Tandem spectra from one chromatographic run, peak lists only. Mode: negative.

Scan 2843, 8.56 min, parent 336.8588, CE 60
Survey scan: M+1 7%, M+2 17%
87.9238=100 58.9575=32 168.8037=25 66.8603=22 52.6258=21 53.6841=19 79.3618=18 54.1552=18 50.1361=18 51.4026=17

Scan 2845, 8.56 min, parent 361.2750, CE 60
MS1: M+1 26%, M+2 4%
65.9609=100 355.0385=94 108.1403=85 310.2210=84 152.1652=81 81.0329=79 76.9595=79 193.0749=76 154.8049=74 66.0703=71

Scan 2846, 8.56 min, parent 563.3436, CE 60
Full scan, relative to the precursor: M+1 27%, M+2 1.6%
413.0894=100 520.9490=89 220.9074=81 67.8801=76 60.0885=66

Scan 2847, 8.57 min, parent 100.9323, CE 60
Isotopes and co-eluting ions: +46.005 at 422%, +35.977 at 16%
100.9322=100 74.0188=8

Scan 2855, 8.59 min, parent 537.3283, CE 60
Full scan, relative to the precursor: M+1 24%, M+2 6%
153.8520=100 212.1225=99 439.3425=91 249.1008=91 436.1122=89 158.9015=89 143.1408=88 107.8985=83

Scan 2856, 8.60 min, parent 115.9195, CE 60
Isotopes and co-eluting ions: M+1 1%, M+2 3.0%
99.9244=100 115.9194=11 100.9245=4

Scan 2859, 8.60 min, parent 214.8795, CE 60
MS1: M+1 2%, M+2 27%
144.0077=100 122.8929=65 61.9869=49 99.9241=11 60.9195=6

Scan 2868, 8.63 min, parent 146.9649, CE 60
61.9870=100 87.9239=10 58.9576=5

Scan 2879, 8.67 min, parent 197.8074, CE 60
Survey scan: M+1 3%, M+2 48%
162.8382=100 160.8404=36 61.9871=14

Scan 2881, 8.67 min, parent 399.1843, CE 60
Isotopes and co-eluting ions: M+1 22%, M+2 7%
116.9272=100 99.9244=83 115.9196=25 100.9322=9 71.1044=5

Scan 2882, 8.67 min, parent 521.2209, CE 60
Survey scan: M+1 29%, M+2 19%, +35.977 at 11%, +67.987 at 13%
310.8020=100 96.9589=84 493.1023=81 152.8561=72 74.8731=72 72.9342=71

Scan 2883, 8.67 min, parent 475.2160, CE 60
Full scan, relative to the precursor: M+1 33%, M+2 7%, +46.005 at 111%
116.9273=100 99.9245=97 115.9197=16

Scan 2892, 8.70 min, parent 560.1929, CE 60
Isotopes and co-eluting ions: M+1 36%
116.9272=100 99.9245=75 115.9197=21 61.9869=11

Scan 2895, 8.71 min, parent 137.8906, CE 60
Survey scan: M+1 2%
99.9244=100 100.9247=38 93.0331=15 101.9227=15 137.8910=13

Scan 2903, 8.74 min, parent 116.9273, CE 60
99.9244=100 116.9272=13 100.9245=12

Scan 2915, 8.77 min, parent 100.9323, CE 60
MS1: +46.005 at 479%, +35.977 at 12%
99.9244=100 100.9246=8 100.9323=7 100.9594=4

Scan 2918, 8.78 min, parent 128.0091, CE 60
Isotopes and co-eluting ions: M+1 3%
92.3429=100 86.9295=18 67.6605=17 62.7136=16 51.0529=16 66.8986=15

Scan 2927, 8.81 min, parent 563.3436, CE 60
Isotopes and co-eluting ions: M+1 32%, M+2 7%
78.9575=100 487.3841=85 520.8998=83 560.4072=80 504.3937=77

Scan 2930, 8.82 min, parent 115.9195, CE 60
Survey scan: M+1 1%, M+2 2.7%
99.9244=100 115.9194=13

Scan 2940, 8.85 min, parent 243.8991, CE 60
61.9868=100 92.3438=17 72.0364=8 105.3458=8 75.0186=8 67.8244=8 68.1902=7 79.5498=7

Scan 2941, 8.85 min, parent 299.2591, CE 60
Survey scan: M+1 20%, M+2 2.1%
299.2579=100 92.3442=32 204.1779=16 280.4403=15 131.6625=15 76.9770=15 80.6839=14 88.2818=13 74.5599=13 63.6405=12 89.3614=12 57.4898=12 58.4203=12

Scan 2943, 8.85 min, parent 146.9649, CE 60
61.9869=100

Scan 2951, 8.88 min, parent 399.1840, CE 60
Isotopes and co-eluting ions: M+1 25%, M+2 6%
99.9244=100 116.9272=97 115.9195=26 100.9322=6 117.9271=6 100.9246=5

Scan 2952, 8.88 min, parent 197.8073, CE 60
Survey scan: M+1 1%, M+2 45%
162.8379=100 160.8411=42 61.9871=25 185.9243=8

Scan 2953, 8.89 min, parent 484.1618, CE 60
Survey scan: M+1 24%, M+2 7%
116.9272=100 99.9244=78 115.9194=23 61.9869=17 68.0098=4 299.0096=4

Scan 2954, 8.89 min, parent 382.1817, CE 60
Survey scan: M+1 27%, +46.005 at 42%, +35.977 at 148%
99.9245=100 318.8310=19 177.8881=17 77.0991=16 258.8533=16

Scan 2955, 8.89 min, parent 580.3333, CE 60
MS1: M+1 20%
61.9869=100 403.3348=5 125.0437=4

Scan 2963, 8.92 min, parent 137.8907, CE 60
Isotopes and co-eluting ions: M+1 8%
99.9245=100 100.9246=33 137.8908=14 101.9226=12 93.0331=6

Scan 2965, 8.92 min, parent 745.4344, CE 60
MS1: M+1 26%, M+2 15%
61.9869=100 520.9227=8 625.6940=6 142.8852=6 710.7783=6 563.9556=5 275.9302=5 322.3091=5 129.9314=5

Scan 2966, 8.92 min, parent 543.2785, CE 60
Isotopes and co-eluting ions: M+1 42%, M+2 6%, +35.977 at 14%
115.9193=100 99.9244=45 100.9323=40 61.9868=7 414.4940=6 77.9468=5 80.9955=5 79.9944=5

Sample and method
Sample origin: Rattus norvegicus
Mass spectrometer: Thermo Q Exactive Orbitrap
This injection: health: healthy control; material: feces; treatment: normal saline (control); sample source: normal saline; concentration: 0.90%; duration: 2 weeks
Data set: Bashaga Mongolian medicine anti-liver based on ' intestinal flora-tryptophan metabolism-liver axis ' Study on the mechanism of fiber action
